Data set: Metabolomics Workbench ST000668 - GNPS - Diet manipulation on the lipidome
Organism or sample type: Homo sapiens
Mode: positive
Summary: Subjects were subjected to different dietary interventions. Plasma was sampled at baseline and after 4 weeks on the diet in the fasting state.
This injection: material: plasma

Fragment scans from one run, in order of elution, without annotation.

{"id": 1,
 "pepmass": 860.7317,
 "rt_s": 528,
 "moz": [852.682,825.693,829.706,184.073,860.729,737.616,780.681,597.484,724.619,763.613],
 "i": [999,227,201,133,93,48,35,23,21,20]}

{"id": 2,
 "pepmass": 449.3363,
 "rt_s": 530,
 "moz": [293.208,59.063,293.229,449.336,275.202],
 "i": [999,469,168,78,61]}

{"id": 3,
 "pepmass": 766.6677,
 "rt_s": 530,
 "moz": [766.666,369.350,88.113,722.602,720.586,663.569,370.353,703.568,645.633,687.574,645.558,645.445,705.495,371.357,335.219,720.535,161.131,243.210,705.580],
 "i": [999,561,375,86,40,28,28,25,19,18,16,16,15,15,14,13,13,12,12]}

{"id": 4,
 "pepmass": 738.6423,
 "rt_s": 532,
 "moz": [369.351,293.210,59.063,696.589,679.562,161.131,243.210,147.117,311.221,175.149,287.273,203.179],
 "i": [999,101,94,82,53,41,31,27,23,22,22,20]}

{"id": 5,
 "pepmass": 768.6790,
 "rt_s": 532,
 "moz": [758.565,768.677,738.617,184.073,369.350,88.113,679.560,696.589],
 "i": [999,572,478,313,290,159,38,37]}

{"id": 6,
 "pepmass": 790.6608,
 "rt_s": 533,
 "moz": [758.564,782.564,768.679,738.619,184.073,790.661,369.350,782.693,768.585,696.594,88.112,679.565],
 "i": [999,971,800,472,441,294,196,153,100,61,54,41]}

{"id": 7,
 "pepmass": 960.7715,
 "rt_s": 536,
 "moz": [925.722,647.454,623.499,647.556,607.560,621.483,599.499,625.515,612.593,337.272,645.483,615.494,597.483,285.219,603.529,907.756,943.723,642.598,942.746,773.626,957.704,897.743],
 "i": [999,620,399,330,208,143,137,91,78,63,61,43,38,37,35,30,28,27,26,24,24,23]}

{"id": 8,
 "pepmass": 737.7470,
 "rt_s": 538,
 "moz": [672.623,737.745,88.113,632.632,59.063,650.639],
 "i": [999,349,109,66,54,23]}

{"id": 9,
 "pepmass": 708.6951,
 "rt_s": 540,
 "moz": [632.630,264.267,708.690,59.063,369.349,282.278,614.623,632.493,252.267],
 "i": [999,488,374,132,109,66,61,42,35]}

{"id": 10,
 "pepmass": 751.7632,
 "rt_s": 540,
 "moz": [632.630,708.694,264.268,369.349,708.623,751.761,614.621,102.128,282.277,690.620,632.491,370.356,88.113,252.268],
 "i": [999,452,383,226,224,100,85,64,61,48,43,38,36,33]}

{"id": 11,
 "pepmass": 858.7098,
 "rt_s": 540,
 "moz": [829.704,184.073,632.630,841.684,708.694,858.710,751.646,264.267,369.350,751.756,751.563,613.479,708.622],
 "i": [999,287,238,126,105,101,50,45,40,38,36,35,35]}

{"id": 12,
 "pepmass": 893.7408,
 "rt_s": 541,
 "moz": [878.699,867.702,884.725,613.478,573.486,587.464,611.463,575.499,277.216,589.480,599.498,585.448,849.695,829.710,605.474,615.494,860.728,601.516,275.200],
 "i": [999,754,490,310,185,172,145,120,83,62,56,56,53,44,41,40,37,23,22]}

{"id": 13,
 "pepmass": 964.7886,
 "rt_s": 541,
 "moz": [941.717,964.781,893.715,902.721,929.751,878.709,867.705,854.692,906.748,575.502,901.721,629.475,884.728,885.716,599.500],
 "i": [999,579,444,294,95,78,65,54,43,31,30,29,28,25,23]}

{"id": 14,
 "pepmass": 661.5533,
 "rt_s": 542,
 "moz": [381.311,383.328,369.349,661.544,449.338,367.334,147.109,227.142,161.133,492.404,215.180,135.117,217.197,363.178,149.131,419.222,383.360],
 "i": [999,882,346,336,141,100,74,52,51,51,42,37,34,33,32,24,23]}

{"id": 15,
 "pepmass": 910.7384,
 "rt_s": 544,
 "moz": [910.729,854.727,893.718,613.480,889.760,599.501,875.707,598.488,601.515,576.504,611.464,575.499,573.483,574.485,597.483,615.494,277.216,836.711,853.721,889.681,600.504,572.474],
 "i": [999,766,648,259,139,124,116,94,86,85,82,74,52,50,47,44,42,41,37,36,33,27]}

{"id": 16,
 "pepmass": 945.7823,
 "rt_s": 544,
 "moz": [910.723,945.777,893.717,613.480,854.723,599.499,875.706,601.516,611.461,615.493,277.216,575.499,573.486,889.759,59.063],
 "i": [999,763,595,421,277,198,157,139,132,67,59,55,47,42,33]}

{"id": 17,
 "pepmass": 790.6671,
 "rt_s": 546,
 "moz": [786.595,758.564,184.073,647.455],
 "i": [999,472,347,194]}

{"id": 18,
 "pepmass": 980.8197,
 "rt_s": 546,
 "moz": [904.741,980.817,951.769,631.490,605.475,577.514,951.698,870.692,869.721,887.727,786.596,293.211,88.113,853.733,879.702,603.531,613.475,758.580],
 "i": [999,729,631,445,291,243,119,84,72,69,50,47,44,37,34,30,28,23]}

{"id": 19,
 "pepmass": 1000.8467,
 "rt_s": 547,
 "moz": [1000.849,980.811,904.741,951.770,631.489,605.475,577.515,88.113,870.694,951.693,786.600,879.698,887.728,869.709,887.687,853.729,603.531,758.568,601.520,945.740,663.496,293.208],
 "i": [999,991,814,555,302,221,165,92,87,82,79,78,75,63,29,26,25,22,22,22,21,21]}

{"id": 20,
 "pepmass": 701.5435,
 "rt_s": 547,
 "moz": [369.351,701.543,696.588,293.210,311.220,646.649,333.203,679.562,147.117,161.132,243.210,259.241,287.273],
 "i": [999,570,450,73,62,59,38,35,29,29,25,23,20]}

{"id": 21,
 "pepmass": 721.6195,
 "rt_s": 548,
 "moz": [701.543,369.350,721.617,696.586,59.063,333.202,370.351,646.646,293.208,311.218,679.557,696.647],
 "i": [999,592,550,363,209,92,63,46,30,28,23,21]}

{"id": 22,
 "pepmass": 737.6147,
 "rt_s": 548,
 "moz": [737.614,701.542,721.617,369.350,696.587,59.063,370.353,333.203,646.640,88.113,311.219,679.574],
 "i": [999,689,548,334,211,172,85,50,31,25,19,17]}

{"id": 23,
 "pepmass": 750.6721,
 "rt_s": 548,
 "moz": [737.612,701.542,750.667,721.618,369.350,88.113,696.586,370.352,737.741,333.206,679.552],
 "i": [999,403,385,330,220,202,178,57,50,25,21]}

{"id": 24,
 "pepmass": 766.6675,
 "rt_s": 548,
 "moz": [766.666,760.578,737.612,88.113,184.073,750.668,701.542,721.616,696.591,369.352,102.128,709.377],
 "i": [999,945,358,255,227,197,136,133,56,55,34,34]}

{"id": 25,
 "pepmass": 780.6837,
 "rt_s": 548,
 "moz": [766.666,760.578,780.680,737.615,750.667,701.543,102.128,721.621,184.072,766.564,696.583,369.349,750.562],
 "i": [999,609,328,207,125,91,78,69,63,46,39,29,23]}

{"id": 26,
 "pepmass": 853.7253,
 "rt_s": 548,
 "moz": [853.719,766.666,760.578,780.681,780.546,737.613,597.483,750.669,184.073,701.542,721.618,577.516,766.577,571.467,369.349,599.498,575.503,835.703,259.203,696.585,721.468,745.618],
 "i": [999,273,168,99,68,56,50,36,33,22,22,13,12,11,9,8,7,7,7,6,6,6]}

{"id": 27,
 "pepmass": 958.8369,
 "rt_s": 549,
 "moz": [930.772,631.489,603.531,879.738,629.471,293.210,913.743,633.504,577.513,895.734,88.113,923.761,657.506,597.482,605.544,601.515,613.479,905.747,914.779,639.494,641.506],
 "i": [999,724,344,255,141,104,92,89,82,81,65,39,36,30,28,28,25,22,21,21,20]}

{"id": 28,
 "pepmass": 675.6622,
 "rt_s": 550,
 "moz": [640.627,369.351,671.573,360.351,675.661,303.230,367.335,161.132,147.116],
 "i": [999,694,460,206,128,45,43,28,25]}

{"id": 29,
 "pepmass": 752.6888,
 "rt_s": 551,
 "moz": [369.351,752.688,734.640,88.113,716.630,710.645,730.606,695.572,671.577,303.231,692.633,367.335,575.499,161.132],
 "i": [999,942,867,576,156,132,112,71,66,36,27,27,25,23]}

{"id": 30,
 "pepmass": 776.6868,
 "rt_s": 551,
 "moz": [752.687,776.686,88.113,734.641,369.351,716.630,710.642,671.579,730.609,695.568,752.556,734.568],
 "i": [999,979,559,531,466,75,61,50,47,42,23,22]}

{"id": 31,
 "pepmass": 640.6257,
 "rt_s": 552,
 "moz": [640.625,383.329,303.231,145.101,365.319,157.099,285.220],
 "i": [999,595,100,17,16,15,13]}

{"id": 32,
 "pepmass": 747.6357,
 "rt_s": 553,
 "moz": [747.635,711.564,735.642,59.063,370.353,369.350,735.566,688.570,343.223,717.637,672.571,711.645,640.620],
 "i": [999,803,473,270,130,129,119,58,38,37,25,17,16]}

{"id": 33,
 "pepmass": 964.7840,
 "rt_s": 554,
 "moz": [957.816,964.788,929.753,903.739,601.517,938.775,603.530,604.535,627.525,647.501,649.516,922.747,575.502,658.509,623.500,625.517,599.504,602.520],
 "i": [999,669,500,251,184,142,59,56,55,54,48,35,27,25,25,25,24,21]}

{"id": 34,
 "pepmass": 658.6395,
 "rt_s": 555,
 "moz": [647.572,640.625,369.351,360.350,279.231,370.353,359.293,367.336,371.293],
 "i": [999,335,181,65,55,39,29,27,23]}

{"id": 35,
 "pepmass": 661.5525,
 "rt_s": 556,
 "moz": [647.571,369.350,640.624,293.208,661.548,360.351,367.337,275.199,370.350,359.292,279.231,643.634,161.132,147.116],
 "i": [999,718,625,198,182,123,38,34,32,31,26,23,21,21]}

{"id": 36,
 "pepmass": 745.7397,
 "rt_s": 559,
 "moz": [642.630,745.740,716.688,88.113,677.667,716.589,361.352,184.073,687.561,641.630,59.063,362.356,369.349,360.350],
 "i": [999,287,282,165,59,47,41,37,34,34,33,29,28,21]}

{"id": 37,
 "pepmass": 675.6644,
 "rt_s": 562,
 "moz": [640.623,360.351,675.662,658.635],
 "i": [999,398,171,32]}

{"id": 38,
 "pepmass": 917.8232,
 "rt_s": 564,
 "moz": [882.757,600.505,604.536,599.501,864.748,640.626,603.532,261.221,602.520,598.489],
 "i": [999,169,93,80,53,46,44,25,25,21]}

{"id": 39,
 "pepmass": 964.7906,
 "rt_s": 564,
 "moz": [964.789,882.758,929.755,603.531,917.794,600.504,601.516,604.536,627.533,599.501,917.719,864.748,947.763,647.500,602.520,625.515,339.289,598.488,261.220,649.517],
 "i": [999,939,551,286,241,218,213,131,115,110,95,78,63,49,39,36,30,28,22,21]}

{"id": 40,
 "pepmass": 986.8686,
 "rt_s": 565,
 "moz": [986.864,964.786,929.754,603.531,601.517,882.758,627.531,88.113,947.761,647.498,625.516,917.791,969.750,649.515],
 "i": [999,516,300,115,92,72,61,48,35,23,17,15,13,12]}

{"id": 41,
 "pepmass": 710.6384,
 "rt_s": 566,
 "moz": [369.351,710.637,708.626,687.564,673.590,370.354,367.335,295.226,371.356,675.595,663.567,277.215,647.574,692.635,161.132,243.211,147.117],
 "i": [999,659,595,312,127,95,83,72,68,54,36,34,26,25,25,24,24]}

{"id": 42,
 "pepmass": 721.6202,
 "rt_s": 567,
 "moz": [721.620,710.637,59.063,369.350,708.625,687.562,710.548,370.354,673.588,371.356,367.335,675.593,692.628,295.226,663.558],
 "i": [999,144,131,121,81,40,28,24,17,14,14,9,6,6,6]}

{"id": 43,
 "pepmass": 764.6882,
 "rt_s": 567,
 "moz": [764.687,721.620,102.129,723.631,710.634,708.623,369.351,710.554,687.564],
 "i": [999,457,331,306,33,22,21,14,13]}

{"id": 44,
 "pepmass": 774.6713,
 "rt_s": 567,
 "moz": [764.686,774.670,721.618,723.630,88.113,764.564],
 "i": [999,384,287,160,102,24]}

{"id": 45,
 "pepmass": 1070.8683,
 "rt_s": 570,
 "moz": [663.568,369.351,295.226,1070.867,277.215,680.594],
 "i": [999,528,364,210,56,36]}

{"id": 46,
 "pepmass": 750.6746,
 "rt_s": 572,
 "moz": [750.669,88.114,722.623,685.549,748.269],
 "i": [999,141,118,11,8]}

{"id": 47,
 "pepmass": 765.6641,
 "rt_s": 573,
 "moz": [750.671,102.129,103.132],
 "i": [999,161,20]}

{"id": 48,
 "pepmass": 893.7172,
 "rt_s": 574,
 "moz": [893.717,369.350,663.565,858.756,295.225,602.520,277.215,580.532,574.487,578.519,601.515,261.220,576.504,680.612,383.328,579.530,876.762,573.481,593.500,243.210,604.532,577.513],
 "i": [999,448,222,208,70,52,46,28,25,23,22,19,19,18,18,15,15,14,13,13,13,13]}

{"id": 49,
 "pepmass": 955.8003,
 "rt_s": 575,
 "moz": [945.744,955.799,929.778,910.781,893.717,59.062],
 "i": [999,595,104,98,55,23]}

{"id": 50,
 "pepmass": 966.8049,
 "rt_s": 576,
 "moz": [955.801,945.747,966.802,931.769,603.530,910.785,945.823,929.785,629.546,893.715,605.546,649.517,949.777,955.692],
 "i": [999,587,534,285,156,67,63,57,52,40,39,38,30,22]}

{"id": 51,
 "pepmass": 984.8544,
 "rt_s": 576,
 "moz": [984.848,966.803,955.797,931.766,945.745,603.531,629.546,88.112,605.545,649.513,949.780,910.785,929.779,893.712,577.509,651.537],
 "i": [999,486,413,294,251,149,61,52,35,34,29,21,19,14,11,10]}

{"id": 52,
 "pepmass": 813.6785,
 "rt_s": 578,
 "moz": [721.619,813.678,784.580,184.073,369.350,663.563,295.225],
 "i": [999,648,635,397,153,76,23]}

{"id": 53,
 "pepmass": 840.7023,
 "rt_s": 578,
 "moz": [813.677,840.702,721.620,784.581,184.073,369.350,543.436,823.668,545.453,663.566,597.481,599.500,519.438,547.468,595.469,573.480],
 "i": [999,846,758,472,363,89,57,52,51,45,42,40,35,28,25,22]}

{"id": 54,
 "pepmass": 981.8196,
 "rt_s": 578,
 "moz": [964.727,884.764,840.699,813.678,721.621,784.578,573.483,575.502,656.492,291.230,599.499,867.700,543.437,823.679,601.514,655.489,545.449,597.482,600.503,292.234,547.467,369.351],
 "i": [999,964,567,445,301,198,159,114,69,67,63,45,43,43,42,41,41,40,38,36,26,26]}

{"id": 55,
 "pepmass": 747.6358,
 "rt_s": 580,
 "moz": [689.577,369.350,747.633,321.241,59.063,303.231,184.072,205.158,370.353],
 "i": [999,599,586,156,73,35,25,24,21]}

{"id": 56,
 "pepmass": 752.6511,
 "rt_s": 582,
 "moz": [413.264,623.499,88.113,567.439,297.148,353.210,679.564,241.085,384.330,479.408,640.526,199.075,640.630,511.377,383.327,453.392,577.516,255.138,301.141,367.335,735.618,481.426],
 "i": [999,800,431,275,269,258,242,241,124,116,109,108,102,100,97,79,78,73,67,54,33,26]}

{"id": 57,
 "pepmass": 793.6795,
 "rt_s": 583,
 "moz": [790.688,752.681,793.688,575.500,493.424,517.423,491.407,519.439,603.531,573.485,545.452,495.438,547.472,601.517,623.503,577.513,59.063,773.662,521.448,790.568],
 "i": [999,228,195,179,149,106,95,69,62,58,56,52,40,38,36,32,28,27,22,21]}

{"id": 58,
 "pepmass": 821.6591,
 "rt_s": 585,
 "moz": [821.658,810.592,369.350,184.072,663.568,680.599,810.715,663.448,295.225],
 "i": [999,454,118,49,47,33,21,13,12]}

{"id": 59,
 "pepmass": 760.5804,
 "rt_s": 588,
 "moz": [758.565,760.576,184.072,367.335,753.684,753.574,515.411,693.555],
 "i": [999,561,456,118,108,49,31,28]}

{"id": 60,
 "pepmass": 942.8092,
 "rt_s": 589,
 "moz": [897.701,842.717,907.768,605.546,857.715,925.774,623.496,625.514,597.482,545.453,547.469,285.220,621.483,825.687,603.532,599.498,643.525,571.465,615.494,573.485,267.210],
 "i": [999,416,398,241,173,147,133,84,76,74,73,59,57,55,38,34,34,30,23,23,21]}

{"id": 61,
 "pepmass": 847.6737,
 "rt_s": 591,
 "moz": [847.678,813.681,369.350,184.073,706.612,813.616,747.637,478.388,760.577,492.401,367.333,747.591,671.580,830.797,321.240,365.319,303.232],
 "i": [999,340,150,139,66,55,48,43,18,15,15,10,9,8,8,7,7]}

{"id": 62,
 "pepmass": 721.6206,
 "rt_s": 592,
 "moz": [721.620,369.349,685.550,708.624,59.063,370.353,295.226,663.566,371.361,317.206,685.614,368.339,277.218,367.336,161.132,668.590,365.310,580.534,372.357],
 "i": [999,952,872,521,357,180,135,130,90,88,82,71,58,57,34,28,23,22,22]}

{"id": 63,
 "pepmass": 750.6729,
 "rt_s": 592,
 "moz": [721.619,750.669,685.548,369.349,88.113,708.622,370.354,663.563,371.357,685.623,295.225,317.208,668.600,367.332,721.473,368.339,721.520,733.609,663.447,673.573,748.294],
 "i": [999,936,572,399,394,342,145,93,87,64,55,52,42,40,39,32,30,28,28,22,21]}
